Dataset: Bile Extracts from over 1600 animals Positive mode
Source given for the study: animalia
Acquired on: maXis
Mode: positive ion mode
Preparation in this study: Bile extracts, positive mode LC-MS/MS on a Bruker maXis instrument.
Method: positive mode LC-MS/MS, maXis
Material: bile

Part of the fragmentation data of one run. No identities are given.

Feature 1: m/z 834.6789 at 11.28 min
#m/z	Height [%]
158.967	7
225.110	20
226.952	39
253.137	5
280.215	5
294.942	9
362.923	10
430.905	4
493.319	4
547.349	4
547.397	8
575.416	6
630.513	4
673.625	6
831.572	9
831.678	27
832.682	35
834.679	100

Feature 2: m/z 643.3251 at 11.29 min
#m/z	Height [%]
142.940	30
190.976	9
233.064	7
236.996	4
303.142	4
331.218	5
333.192	4
333.237	24
439.196	4
505.260	4
505.328	6
507.263	8
507.342	100
508.294	18
508.341	27
509.310	8
509.350	13

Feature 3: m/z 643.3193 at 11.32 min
#m/z	Height [%]
107.968	5
142.914	6
142.938	18
158.978	6
331.220	8
333.241	11
334.250	10
335.260	6
379.245	7
403.220	5
442.991	6
506.330	5
507.283	33
507.346	100
508.182	5
508.349	32
509.333	12
641.545	7

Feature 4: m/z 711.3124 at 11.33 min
#m/z	Height [%]
142.937	7
158.965	16
193.117	5
226.958	17
227.953	6
243.926	5
506.333	5
507.147	6
507.257	18
507.346	100
508.306	13
508.349	43
509.334	12
509.382	7
575.312	9
576.340	6
708.171	5
709.176	5

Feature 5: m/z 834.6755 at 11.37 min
#m/z	Height [%]
105.076	5
146.973	5
158.964	15
190.062	5
225.113	10
226.951	37
247.091	7
270.965	5
294.930	5
319.226	5
362.889	9
362.918	11
430.041	6
831.668	27
832.644	21
832.693	16
834.686	100

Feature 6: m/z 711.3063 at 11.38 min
#m/z	Height [%]
114.993	5
142.940	5
158.947	12
217.083	5
226.952	10
233.076	9
303.222	4
332.959	4
365.252	6
373.008	5
507.181	5
507.339	100
508.306	6
508.344	22
509.334	6
509.367	7
575.330	13
576.327	5

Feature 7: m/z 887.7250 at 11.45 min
#m/z	Height [%]
195.066	7
226.956	12
243.940	8
272.041	7
339.238	7
339.262	8
350.243	7
351.243	13
352.254	7
392.824	7
430.914	8
505.347	7
507.333	6
631.491	26
884.741	7
885.639	7
885.728	18
887.735	100

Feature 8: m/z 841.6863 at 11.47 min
#m/z	Height [%]
158.960	3
226.951	19
291.134	4
291.194	20
292.192	6
293.203	3
294.937	5
319.222	8
320.219	3
362.928	7
430.914	5
563.486	3
573.472	3
585.451	11
586.444	6
587.465	5
613.476	3
841.688	100

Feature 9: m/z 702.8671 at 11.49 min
#m/z	Height [%]
158.967	27
226.894	6
226.950	100
228.957	5
294.949	10
325.212	3
333.172	4
333.224	4
334.206	3
362.914	12
363.188	4
383.186	4
411.082	4
433.006	5
507.341	4
687.600	4
700.603	4

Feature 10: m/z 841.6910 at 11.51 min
#m/z	Height [%]
158.962	10
226.956	20
227.943	3
291.189	18
292.166	3
292.196	4
294.212	3
294.933	8
305.206	5
319.202	4
362.932	5
430.890	4
585.400	7
585.446	15
586.451	6
587.447	3
613.484	7
841.690	100

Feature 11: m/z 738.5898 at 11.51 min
#m/z	Height [%]
158.968	9
226.953	21
317.240	17
351.253	6
367.183	7
367.241	32
368.243	12
670.414	7
670.483	10
670.605	100
671.548	16
671.610	41
672.621	15
735.470	7
735.593	49
736.460	6
736.562	16
736.604	17

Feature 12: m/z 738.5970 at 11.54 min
#m/z	Height [%]
158.964	10
200.961	7
226.950	19
317.241	9
367.194	9
367.239	25
369.254	6
469.259	7
470.292	7
670.342	6
670.606	100
671.547	10
671.616	41
672.628	9
735.442	8
735.568	38
736.519	6
736.611	22

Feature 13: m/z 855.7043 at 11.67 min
#m/z	Height [%]
135.006	5
226.941	15
291.194	7
294.933	7
303.166	4
305.210	9
311.920	4
319.225	33
507.349	5
585.421	4
599.458	8
600.473	5
601.482	15
602.483	8
613.468	6
615.431	5
615.506	7
855.703	100

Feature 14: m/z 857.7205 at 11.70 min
#m/z	Height [%]
109.110	6
226.949	17
291.195	6
319.223	35
320.229	8
321.249	6
379.931	6
537.495	9
585.443	6
599.469	10
600.456	8
601.430	6
601.481	7
602.482	6
613.477	10
615.512	8
855.703	100
857.722	87

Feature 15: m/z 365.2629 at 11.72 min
#m/z	Height [%]
158.968	34
226.959	8
299.127	6
308.178	6
363.244	7
365.262	100

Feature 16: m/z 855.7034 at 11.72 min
#m/z	Height [%]
158.964	6
226.949	21
279.225	5
291.183	5
319.188	5
319.223	33
320.222	9
321.236	6
333.241	5
362.914	6
585.446	8
599.405	5
599.464	9
600.464	8
601.464	8
613.463	7
615.503	6
855.705	100

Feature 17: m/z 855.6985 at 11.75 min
#m/z	Height [%]
95.092	3
226.934	9
226.956	10
243.938	5
291.188	8
293.204	3
312.038	4
319.225	24
321.231	12
537.485	5
575.480	3
587.452	3
587.500	3
599.462	9
600.482	8
613.471	5
853.649	3
855.703	100

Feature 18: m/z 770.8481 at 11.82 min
#m/z	Height [%]
158.965	16
159.950	3
160.034	3
200.968	3
226.902	5
226.949	100
271.997	3
294.905	5
294.938	9
295.132	4
362.923	17
430.904	5
703.604	3

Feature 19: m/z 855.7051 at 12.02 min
#m/z	Height [%]
158.970	6
226.951	22
243.936	3
291.188	8
305.197	7
319.166	4
319.219	25
320.227	5
321.233	6
362.925	6
585.469	4
599.470	9
600.470	5
601.483	6
602.458	4
613.471	12
614.481	5
855.701	100

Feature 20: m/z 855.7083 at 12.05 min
#m/z	Height [%]
158.968	3
226.949	15
243.941	5
291.194	13
305.201	4
319.225	33
320.229	8
321.234	7
362.922	3
585.436	4
599.465	12
600.464	5
601.436	3
601.485	6
613.483	3
614.487	3
853.687	3
855.705	100

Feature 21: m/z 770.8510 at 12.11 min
#m/z	Height [%]
158.964	18
159.966	2
226.952	100
227.954	4
265.945	2
294.941	8
362.927	10
430.910	5
507.322	3

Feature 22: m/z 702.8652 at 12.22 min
#m/z	Height [%]
158.966	22
184.074	2
226.952	100
227.957	3
294.938	3
362.926	11
430.912	5

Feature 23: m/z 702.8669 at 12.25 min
#m/z	Height [%]
158.966	21
184.075	22
226.952	100
227.955	4
294.941	4
362.924	9
430.914	5

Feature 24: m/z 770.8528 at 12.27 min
#m/z	Height [%]
158.964	11
226.952	100
227.958	4
294.939	7
362.927	15
430.913	8

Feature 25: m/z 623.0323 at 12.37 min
#m/z	Height [%]
289.941	8
331.951	13
351.960	8
371.965	7
373.961	9
393.968	29
413.972	20
415.972	15
455.990	22
457.990	11
475.992	25
477.989	40
494.006	6
540.006	95
541.010	14
558.020	36
559.006	6
623.031	100

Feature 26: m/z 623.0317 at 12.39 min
#m/z	Height [%]
289.944	9
331.957	7
351.961	7
353.959	7
393.971	26
395.958	6
413.976	17
415.969	13
416.960	7
455.983	21
457.975	8
475.998	23
477.988	40
540.008	96
541.007	13
557.966	10
558.017	32
623.033	100

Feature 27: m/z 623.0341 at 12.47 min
#m/z	Height [%]
289.943	6
331.958	14
351.960	9
353.952	5
373.972	5
393.971	18
413.974	13
415.976	11
455.986	16
457.977	6
475.995	27
477.989	39
494.003	5
540.003	88
541.010	11
558.015	30
559.021	5
623.034	100

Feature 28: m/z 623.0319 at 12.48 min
#m/z	Height [%]
287.948	9
291.941	7
331.952	15
351.956	9
353.957	9
373.970	7
393.971	30
413.979	15
415.972	21
455.986	24
457.988	8
475.991	25
477.986	44
478.983	7
540.007	99
541.003	13
558.017	35
623.032	100

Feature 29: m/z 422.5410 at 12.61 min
#m/z	Height [%]
116.998	27
130.985	19
131.003	26
149.012	99
167.003	47
167.025	76
172.025	24
175.001	20
190.038	33
258.925	23
275.029	19
307.111	18
315.950	20
357.177	19
357.212	26
381.175	24
381.229	100
382.220	27

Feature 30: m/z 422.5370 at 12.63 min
#m/z	Height [%]
113.854	17
130.985	23
131.003	35
142.985	16
149.012	99
160.961	26
167.027	100
195.010	29
204.040	17
241.064	18
262.017	18
295.149	17
309.744	16
321.134	26
333.165	17
335.232	19
381.232	41
399.222	20
